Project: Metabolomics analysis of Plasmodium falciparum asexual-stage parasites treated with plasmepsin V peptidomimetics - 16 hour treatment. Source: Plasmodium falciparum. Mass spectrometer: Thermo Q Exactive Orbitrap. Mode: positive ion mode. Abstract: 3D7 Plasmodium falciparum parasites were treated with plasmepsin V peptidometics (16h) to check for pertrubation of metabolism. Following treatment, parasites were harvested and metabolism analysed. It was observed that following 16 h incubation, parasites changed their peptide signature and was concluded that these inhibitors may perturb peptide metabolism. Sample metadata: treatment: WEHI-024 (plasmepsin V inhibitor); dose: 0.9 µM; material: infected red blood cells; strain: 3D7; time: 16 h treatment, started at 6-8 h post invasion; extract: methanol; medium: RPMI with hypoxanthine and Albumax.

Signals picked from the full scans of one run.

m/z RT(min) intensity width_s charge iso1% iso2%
748.328 2.41 4.7e4 6 - - -
1012.736 2.41 3.8e4 16 - - -
128.963 2.41 3.4e4 7 - - -
235.136 2.41 3.3e4 6 - - -
698.542 2.41 3.2e4 7 - - -
844.774 2.44 3.9e4 8 - - -
227.199 2.49 5.7e4 31 - - -
759.320 2.51 5.7e4 7 - - -
413.288 2.51 5.2e4 13 - - -
128.963 2.52 4.2e4 20 - - -
340.335 2.52 3.2e4 7 - - -
1189.719 2.54 5.9e4 14 - - -
782.773 2.54 3.8e4 10 - - -
352.754 2.59 3.7e4 15 - - -
958.283 2.59 3.7e4 13 - - -
927.784 2.60 3.7e4 9 - - -
128.070 2.60 3.1e4 5 - - -
128.943 2.62 3.5e4 16 - - -
749.799 2.63 4.1e4 13 - - -
475.873 2.63 3.9e4 35 - - -
1273.702 2.63 3.9e4 24 - - -
1209.728 2.63 3.4e4 6 - - -
1200.715 2.65 4.9e4 12 - - -
1095.747 2.65 4.8e4 9 - - -
340.203 2.65 3.9e4 26 - - -
340.328 2.65 3.6e4 22 - - -
453.257 2.65 3.3e4 12 - - -
1262.711 2.67 5.1e4 13 - - -
348.773 2.67 3.5e4 20 - - -
128.970 2.67 3.3e4 7 - - -
959.755 2.67 3.2e4 5 - - -
163.075 2.67 3.2e4 10 - - -
612.835 2.68 6.8e4 4 - - -
780.800 2.68 5.1e4 8 - - -
132.964 2.68 4.1e4 13 - - -
623.828 2.68 3.9e4 6 - - -
801.310 2.70 4.1e4 31 - - -
1125.744 2.70 3.7e4 25 - - -
362.241 2.71 1.6e5 26 - - -
1242.701 2.71 4.5e4 19 - - -
528.855 2.71 4.0e4 8 - - -
811.801 2.73 8.9e4 34 - - -
1231.709 2.73 3.3e4 16 - - -
527.886 2.76 4.2e4 11 - - -
393.863 2.78 7.5e4 39 - - -
1011.266 2.78 6.4e4 13 - - -
760.790 2.78 4.2e4 11 - - -
592.799 2.79 7.3e4 7 - - -
130.966 2.79 6.7e4 25 - - -
517.865 2.79 4.7e4 21 - - -
1032.749 2.79 4.3e4 22 - - -
241.154 2.79 4.0e4 14 - - -
832.812 2.79 3.4e4 14 - - -
707.811 2.79 3.2e4 21 - - -
486.836 2.81 9.8e4 121 - - -
864.785 2.81 4.8e4 32 - - -
790.320 2.81 4.6e4 20 - - -
1000.274 2.81 3.6e4 13 - - -
958.283 2.81 3.5e4 11 - - -
717.829 2.83 4.7e4 20 - - -
675.338 2.83 4.2e4 9 - - -
128.963 2.83 3.5e4 13 - - -
759.319 2.88 4.3e4 28 - - -
1053.758 2.88 3.9e4 26 - - -
497.855 2.88 3.7e4 10 - - -
365.206 2.89 3.1e4 17 - - -
665.819 2.91 3.1e4 17 - - -
1083.754 2.92 4.8e4 19 - - -
1125.745 2.92 3.3e4 8 - - -
675.338 2.96 4.0e4 11 2 90 -
373.232 2.97 5.5e4 43 - - -
218.110 2.97 4.4e4 55 - - -
633.347 2.97 3.8e4 9 - - -
464.835 2.97 3.7e4 13 - - -
1116.732 2.99 4.0e4 14 - - -
128.967 2.99 3.3e4 12 - - -
128.963 3.00 3.9e4 21 - - -
832.311 3.00 3.7e4 21 - - -
875.776 3.00 3.3e4 9 - - -
453.410 3.02 4.9e4 8 - - -
227.138 3.02 3.8e4 11 - - -
466.843 3.04 5.8e4 30 - - -
854.292 3.04 3.3e4 12 - - -
340.190 3.05 4.3e4 9 - - -
928.754 3.05 3.9e4 26 - - -
341.885 3.05 3.1e4 14 - - -
398.884 3.07 5.2e4 33 - - -
130.958 3.07 4.3e4 24 - - -
340.315 3.07 3.4e4 6 - - -
568.872 3.07 3.4e4 7 - - -
801.813 3.10 5.1e4 30 - - -
158.154 3.10 4.2e4 7 - - -
186.124 3.10 4.0e4 17 - - -
1147.728 3.10 4.0e4 47 - - -
916.294 3.10 3.6e4 8 - - -
698.541 3.10 3.3e4 14 - - -
362.742 3.12 7.5e4 59 - - -
251.164 3.13 6.8e4 7 - - -
517.865 3.13 4.3e4 13 - - -
393.311 3.13 4.2e4 5 - - -
215.127 3.13 3.6e4 5 - - -
770.310 3.13 3.3e4 12 - - -
969.775 3.15 4.1e4 13 - - -
230.247 3.15 3.7e4 20 - - -
193.143 3.15 3.5e4 9 - - -
1180.704 3.16 4.2e4 12 - - -
128.943 3.16 3.6e4 5 - - -
358.892 3.18 1.2e5 212 - - -
790.320 3.18 5.3e4 15 - - -
497.855 3.18 3.5e4 9 - - -
885.293 3.20 5.9e4 7 2 105 -
199.169 3.20 5.0e4 78 - - -
633.849 3.20 4.2e4 15 - - -
843.802 3.20 3.9e4 10 - - -
1262.708 3.20 3.8e4 12 - - -
352.754 3.21 4.9e4 16 - - -
349.265 3.21 3.5e4 15 - - -
453.892 3.23 3.1e4 12 - - -
698.791 3.26 6.5e4 9 - - -
452.359 3.26 3.1e4 14 - - -
327.008 3.28 5.2e4 45 - - -
256.059 3.28 3.8e4 15 - - -
145.097 3.28 3.1e4 5 - - -
118.086 3.29 6.4e4 63 - - -
499.827 3.29 3.6e4 13 - - -
128.943 3.29 3.3e4 6 - - -
342.264 3.29 3.2e4 8 - - -
801.310 3.31 4.8e4 21 - - -
124.097 3.31 3.1e4 8 - - -
622.356 3.31 3.1e4 8 - - -
927.284 3.32 4.4e4 5 - - -
317.172 3.32 3.6e4 11 - - -
843.301 3.36 5.0e4 45 - - -
495.882 3.36 4.0e4 10 - - -
319.903 3.36 3.7e4 9 - - -
249.205 3.36 3.5e4 6 - - -
1096.722 3.36 3.3e4 6 - - -
948.764 3.37 5.7e4 6 - - -
539.846 3.37 4.7e4 7 - - -
717.329 3.37 4.4e4 15 - - -
185.042 3.37 4.0e4 9 - - -
664.347 3.37 3.8e4 9 - - -
874.300 3.37 3.6e4 4 - - -
212.033 3.37 3.4e4 12 - - -
1032.749 3.39 5.0e4 10 - - -
760.790 3.39 4.0e4 9 - - -
239.089 3.40 4.2e4 18 - - -
759.319 3.40 4.0e4 13 2 70 -
497.306 3.40 3.5e4 37 - - -
227.199 3.42 4.6e4 35 - - -
1180.699 3.42 3.4e4 7 - - -
124.087 3.42 3.3e4 10 - - -
1053.760 3.42 3.2e4 11 - - -
349.264 3.44 5.8e4 6 - - -
864.783 3.44 5.4e4 11 - - -
227.214 3.45 3.3e4 5 - - -
128.963 3.48 3.5e4 5 - - -
769.478 3.53 5.1e4 5 - - -
95.391 3.55 5.5e4 4 - - -
877.478 3.55 4.8e4 10 - - -
902.486 3.56 2.2e5 14 - - -
331.253 3.56 1.8e5 218 - - -
93.172 3.56 1.0e5 7 - - -
1033.821 3.56 6.6e4 7 - - -
349.265 3.56 5.8e4 6 - - -
343.305 3.56 5.3e4 4 - - -
821.524 3.56 5.2e4 9 - - -
770.484 3.56 4.8e4 4 - - -
795.590 3.58 1.2e5 9 - - -
624.500 3.58 1.2e5 10 - - -
745.476 3.58 1.0e5 4 - - -
931.525 3.58 9.8e4 7 - - -
628.536 3.58 8.8e4 5 - - -
793.495 3.58 7.2e4 8 - - -
193.095 3.58 6.5e4 11 - - -
1052.781 3.58 6.2e4 6 - - -
1056.818 3.58 4.3e4 6 - - -
747.495 3.59 2.0e5 14 - - -
1030.801 3.59 2.0e5 8 1 60 -
883.523 3.59 1.4e5 12 - - -
239.139 3.59 1.0e5 8 - - -
984.451 3.59 8.6e4 8 - - -
871.594 3.59 7.2e4 8 - - -
795.514 3.59 7.0e4 6 - - -
95.391 3.59 7.0e4 7 - - -
911.555 3.59 6.5e4 7 - - -
903.574 3.59 6.2e4 7 - - -
819.511 3.59 6.1e4 8 - - -
213.098 3.61 2.2e5 19 - - -
697.475 3.61 1.9e5 10 1 32 -
575.501 3.61 1.6e5 10 - - -
884.535 3.61 1.5e5 14 - - -
765.542 3.61 1.4e5 5 - - -
1028.784 3.61 1.4e5 7 1 67 -
92.836 3.61 1.3e5 11 - - -
799.540 3.61 1.3e5 9 - - -
721.554 3.61 1.2e5 8 - - -
741.442 3.61 1.2e5 8 - - -
723.489 3.61 1.1e5 9 - - -
963.471 3.61 1.1e5 9 - - -
